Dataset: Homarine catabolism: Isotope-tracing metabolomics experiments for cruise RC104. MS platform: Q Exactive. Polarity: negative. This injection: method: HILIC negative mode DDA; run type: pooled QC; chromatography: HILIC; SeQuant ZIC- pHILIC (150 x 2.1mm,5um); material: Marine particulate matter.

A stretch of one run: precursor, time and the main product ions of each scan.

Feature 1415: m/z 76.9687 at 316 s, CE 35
59.9661 4
59.9841 2
76.9688 100

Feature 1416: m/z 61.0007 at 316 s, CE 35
60.9919 100

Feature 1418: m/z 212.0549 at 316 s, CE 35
63.9613 45
64.9691 100
92.0494 27
134.0271 3
136.0428 25
141.0006 40
146.0966 38
148.1123 64
156.0117 19

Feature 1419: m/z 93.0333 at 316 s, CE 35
51.9541 1
59.9661 1
65.0133 3
65.0385 2
65.9974 1
66.0337 1
69.0220 1
70.0836 1
72.0930 1
73.0103 4
74.9896 14
75.9610 2
76.9689 2
90.0685 1
93.0334 100

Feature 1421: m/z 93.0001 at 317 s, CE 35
59.9661 3
64.0054 1
65.0133 4
65.0384 3
65.9973 3
67.9395 1
73.0103 7
74.9896 22
75.9610 2
76.9688 4
77.0897 1
93.0001 100

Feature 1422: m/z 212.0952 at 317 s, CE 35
63.9613 43
64.9691 100
92.0494 29
93.0335 5
134.0272 3
136.0428 24
141.0006 42
146.0966 36
148.1123 56
156.0116 18

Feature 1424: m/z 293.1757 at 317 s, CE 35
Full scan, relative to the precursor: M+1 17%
61.9871 11
71.0126 6
78.8886 2
96.9589 3
146.9649 9
191.9604 2
192.1151 6
220.1466 45
220.9328 5
221.1543 100
236.1053 78
257.9166 1
293.1775 23

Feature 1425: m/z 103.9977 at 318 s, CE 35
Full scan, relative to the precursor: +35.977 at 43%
53.1313 55
53.5930 50
59.6470 61
60.0080 100
60.2093 57
65.5807 59
71.7975 65
71.8104 57
75.3052 60
84.5960 55
91.8534 66
100.7234 58

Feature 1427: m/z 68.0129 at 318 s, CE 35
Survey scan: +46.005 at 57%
50.0024 41
56.7689 1
57.8505 1
62.6898 2
63.5955 2
65.9973 3
68.0130 100

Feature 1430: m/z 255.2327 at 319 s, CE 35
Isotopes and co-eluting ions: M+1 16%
215.5191 1
255.2330 100

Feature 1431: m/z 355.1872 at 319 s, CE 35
61.9871 100
73.9632 16
165.1832 18
166.0536 68
204.8864 16
288.1116 16
335.2846 19

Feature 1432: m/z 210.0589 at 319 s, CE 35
57.9597 1
61.9871 2
63.9612 13
64.9691 16
92.0493 10
103.9191 2
134.0272 2
141.0006 68
146.0966 2
156.0117 58
156.0556 2
183.0668 4
187.9251 2
192.1596 2
210.0591 100

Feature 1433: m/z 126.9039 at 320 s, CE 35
126.9040 100

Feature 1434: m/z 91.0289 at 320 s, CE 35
50.0024 20
59.9661 6
64.0181 3
65.0132 2
74.9896 36
75.9610 7
91.0290 100

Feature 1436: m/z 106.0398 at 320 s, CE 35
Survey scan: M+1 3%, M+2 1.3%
59.9953 6
63.9569 1
64.0181 11
65.0133 15
79.0137 1
79.0289 1
103.9192 1
106.0399 100

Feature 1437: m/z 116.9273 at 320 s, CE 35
73.0284 1
90.0086 1
99.9246 20
116.9274 100

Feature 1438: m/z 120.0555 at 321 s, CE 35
60.0535 2
61.9872 5
65.0134 3
77.9425 2
79.0290 3
103.9192 3
120.0557 100

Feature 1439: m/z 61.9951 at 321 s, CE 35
61.9872 100
61.9952 25

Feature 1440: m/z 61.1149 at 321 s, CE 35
60.9919 100

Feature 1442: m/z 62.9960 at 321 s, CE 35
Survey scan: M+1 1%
62.9962 100

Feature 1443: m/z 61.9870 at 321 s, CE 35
61.9872 100
61.9952 24

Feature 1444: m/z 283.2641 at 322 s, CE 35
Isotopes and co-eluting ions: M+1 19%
283.2644 100

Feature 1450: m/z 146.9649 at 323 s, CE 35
61.9872 100
74.8805 1
105.0448 2
119.0242 2

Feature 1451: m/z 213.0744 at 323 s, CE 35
63.9613 10
64.9691 20
65.9685 2
66.9649 1
92.0494 3
93.0528 3
136.0429 3
137.0463 2
141.0007 3
142.0043 4
146.0964 1
147.1000 8
148.1124 2
149.1156 12
156.0118 1
157.0154 2
213.0782 100

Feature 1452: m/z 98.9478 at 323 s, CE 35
81.9692 1
82.9529 2
96.9764 1
98.9479 100

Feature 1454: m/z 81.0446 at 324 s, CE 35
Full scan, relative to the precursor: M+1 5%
54.0856 1
64.0181 6
65.0133 19
81.0446 100

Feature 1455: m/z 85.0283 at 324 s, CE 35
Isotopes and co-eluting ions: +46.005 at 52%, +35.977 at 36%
68.9551 11
74.9294 11
74.9582 8
85.0283 100

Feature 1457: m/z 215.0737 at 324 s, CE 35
65.9571 11
66.9649 21
92.0494 3
93.0527 4
126.9039 3
138.0388 2
139.0419 2
142.9964 4
143.9998 5
144.0082 6
147.0999 8
149.1157 13
158.0077 2
159.0106 2
171.0194 1
171.1017 1
172.0035 1
215.0738 100

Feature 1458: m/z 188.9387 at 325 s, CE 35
56.9946 100
59.9841 18
65.9305 3
66.0426 3
103.0583 3
130.1396 3
147.0666 5
153.0186 5
162.9593 7
188.9388 99

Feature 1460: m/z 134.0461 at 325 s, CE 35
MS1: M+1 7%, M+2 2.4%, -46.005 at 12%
65.0134 1
92.0243 5
107.0352 21
134.0462 100

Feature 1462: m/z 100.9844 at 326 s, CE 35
52.9642 19
56.9946 100
57.0333 27
58.0288 55
60.9919 49
61.9871 24
74.9926 45
84.9500 30
98.8772 24

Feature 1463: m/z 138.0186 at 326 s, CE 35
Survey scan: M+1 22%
57.8994 5
74.9916 5
75.0173 5
78.8755 5
96.0554 10
103.9191 10
108.0205 41
115.0528 5
138.0187 100

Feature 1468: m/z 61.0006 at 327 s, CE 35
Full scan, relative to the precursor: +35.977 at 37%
60.9919 100

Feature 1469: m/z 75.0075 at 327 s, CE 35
50.3982 4
56.4405 5
57.1282 4
57.2151 5
58.8511 4
59.9661 43
71.7443 4
75.0075 100

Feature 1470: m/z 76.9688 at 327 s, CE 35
59.9661 4
59.9841 1
76.9688 100

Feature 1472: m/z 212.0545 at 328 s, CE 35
63.9613 48
64.9691 100
92.0494 28
93.0333 3
134.0272 3
136.0428 22
141.0006 42
146.0967 37
148.1123 64
156.0117 19

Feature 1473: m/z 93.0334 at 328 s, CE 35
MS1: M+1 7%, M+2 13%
59.9661 2
65.0133 3
65.0385 2
65.9973 2
66.0168 1
66.0337 1
69.9593 1
71.9868 1
73.0103 4
74.9895 8
75.9610 1
76.9689 1
93.0334 100

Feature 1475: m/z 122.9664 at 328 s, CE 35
56.9946 13
58.0286 15
64.0181 7
65.0134 10
81.0446 100
82.0287 24
96.0035 4
96.0443 6
99.0000 5

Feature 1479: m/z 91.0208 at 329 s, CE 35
50.0024 100
59.0126 6
59.9662 13
64.0181 27
65.0134 11
66.0800 6
74.9073 5
74.9556 6
74.9896 84
75.9611 14
81.0491 6

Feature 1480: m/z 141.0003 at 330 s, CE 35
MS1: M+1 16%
63.9612 58
74.9926 100
99.0555 15
141.0007 80

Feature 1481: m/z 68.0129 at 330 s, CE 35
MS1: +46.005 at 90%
50.0024 37
56.2444 1
59.2671 1
65.9974 4
68.0130 100

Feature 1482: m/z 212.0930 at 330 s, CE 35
63.9613 43
64.9691 100
92.0494 31
93.0333 3
134.0270 3
136.0428 23
141.0006 43
146.0966 37
148.1123 56
156.0117 19

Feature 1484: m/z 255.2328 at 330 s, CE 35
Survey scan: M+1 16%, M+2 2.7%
255.2330 100

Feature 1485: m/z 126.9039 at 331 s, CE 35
126.9040 100

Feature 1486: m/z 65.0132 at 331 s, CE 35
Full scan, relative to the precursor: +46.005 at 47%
64.0056 3
64.9692 2
64.9884 1
65.0133 100

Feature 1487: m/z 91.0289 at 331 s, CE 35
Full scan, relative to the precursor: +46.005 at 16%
50.0024 24
59.9661 4
64.0181 6
65.0134 2
74.9282 1
74.9439 1
74.9896 20
75.9611 3
91.0290 100

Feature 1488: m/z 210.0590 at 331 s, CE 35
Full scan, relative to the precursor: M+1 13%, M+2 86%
61.9872 100
63.9613 3
64.9691 3
92.0493 2
103.9190 2
141.0006 17
156.0117 13
210.0591 21

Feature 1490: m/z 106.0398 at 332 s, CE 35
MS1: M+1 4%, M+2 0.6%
59.9954 9
64.0181 10
65.0134 14
69.0299 1
101.9616 1
106.0400 100

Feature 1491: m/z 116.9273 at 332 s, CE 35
73.0283 2
90.0086 1
99.9246 19
100.9251 1
116.9274 100

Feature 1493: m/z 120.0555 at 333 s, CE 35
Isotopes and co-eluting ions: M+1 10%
55.9433 2
57.9796 2
61.9871 7
65.0133 5
65.9973 4
75.0301 2
75.0380 2
79.0290 3
93.0082 3
103.9191 4
104.9163 2
120.0557 100

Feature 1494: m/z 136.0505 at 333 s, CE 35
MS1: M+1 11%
61.9871 100
65.0134 63
65.9418 43
94.1158 45
104.0601 43
109.0396 55
118.0399 69
121.0337 45
136.0518 90

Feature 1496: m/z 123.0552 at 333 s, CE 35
56.9946 18
58.0287 29
63.9620 8
64.0181 18
65.0133 21
81.0446 100
82.0286 27
104.9462 9
123.0554 87

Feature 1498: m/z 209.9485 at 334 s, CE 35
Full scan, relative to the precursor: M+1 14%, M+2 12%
61.9872 100
64.9691 1
141.0007 5
156.0117 4
209.9487 49

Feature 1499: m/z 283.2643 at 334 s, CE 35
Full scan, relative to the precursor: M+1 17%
61.9872 1
283.2644 100

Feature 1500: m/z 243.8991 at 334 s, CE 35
61.9872 100
151.9125 2
197.9060 26
243.8993 30

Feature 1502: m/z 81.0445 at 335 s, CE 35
64.0181 5
65.0134 19
81.0447 100

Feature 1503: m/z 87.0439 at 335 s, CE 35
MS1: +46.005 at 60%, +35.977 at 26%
55.0447 3
77.9356 4
87.0440 100

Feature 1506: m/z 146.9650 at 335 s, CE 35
61.9872 100

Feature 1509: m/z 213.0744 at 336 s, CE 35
63.9613 9
64.9691 20
65.9684 1
66.9649 1
92.0494 3
93.0528 3
134.0273 1
136.0429 3
137.0464 1
141.0006 3
142.0042 5
146.0966 1
147.0999 7
148.1123 2
149.1156 12
156.0117 2
157.0152 2
213.0781 100

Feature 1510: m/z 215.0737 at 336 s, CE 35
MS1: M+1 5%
65.9570 11
66.9649 22
92.0495 3
93.0528 4
122.8932 3
126.9040 2
138.0386 2
139.0419 1
142.9965 4
143.9998 5
144.0081 5
147.0999 7
149.1156 12
158.0073 2
159.0108 2
171.1022 2
186.8973 2
215.0737 100

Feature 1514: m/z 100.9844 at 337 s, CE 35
56.9946 100
58.0286 98
59.9488 32
60.9919 39
61.9871 34
63.9427 40
68.0912 36
87.0901 48

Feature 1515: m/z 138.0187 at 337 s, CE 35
96.0554 5
103.9192 11
108.0206 31
138.0187 100

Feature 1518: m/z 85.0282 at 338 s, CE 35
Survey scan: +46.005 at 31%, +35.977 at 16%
59.5543 8
63.4721 7
79.1814 7
79.2876 7
85.0283 100

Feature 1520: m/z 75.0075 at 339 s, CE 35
51.1048 4
54.9131 4
59.6932 5
59.9661 37
65.8692 4
66.4190 4
69.1226 5
69.2075 7
75.0075 100

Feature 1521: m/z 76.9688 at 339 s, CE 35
59.9662 3
59.9841 2
76.9689 100

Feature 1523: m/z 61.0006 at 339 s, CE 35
60.9919 100

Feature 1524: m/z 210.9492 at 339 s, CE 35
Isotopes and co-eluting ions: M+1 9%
61.9872 100
62.9842 2
62.9914 1
63.9612 29
64.9691 59
79.9561 1
92.0494 16
93.0334 2
126.9039 2
134.0271 2
136.0428 12
141.0006 24
142.0042 1
146.0966 24
148.1123 37
156.0116 12
157.0149 1
210.9495 39

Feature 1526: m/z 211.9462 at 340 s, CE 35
61.9872 3
63.9613 47
64.9691 100
92.0495 28
134.0271 3
136.0429 20
141.0007 36
146.0967 35
148.1124 58
156.0118 17

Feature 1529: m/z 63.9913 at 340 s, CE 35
63.9914 100

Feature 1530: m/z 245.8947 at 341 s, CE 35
61.9872 100
63.9915 1
153.9083 3
199.9014 27
226.9701 1
245.8946 32

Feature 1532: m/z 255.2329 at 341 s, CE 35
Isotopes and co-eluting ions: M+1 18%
255.2332 100

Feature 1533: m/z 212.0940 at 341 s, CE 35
61.9872 3
63.9613 47
64.9691 100
92.0494 26
93.0335 5
134.0273 3
136.0429 21
141.0007 37
146.0967 36
148.1124 57
156.0117 18

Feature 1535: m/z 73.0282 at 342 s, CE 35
62.8924 1
66.0953 1
73.0283 100

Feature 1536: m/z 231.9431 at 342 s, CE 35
61.9872 100
65.9919 2
130.8798 2
134.0462 5
146.9650 55
153.8230 2
231.9449 4
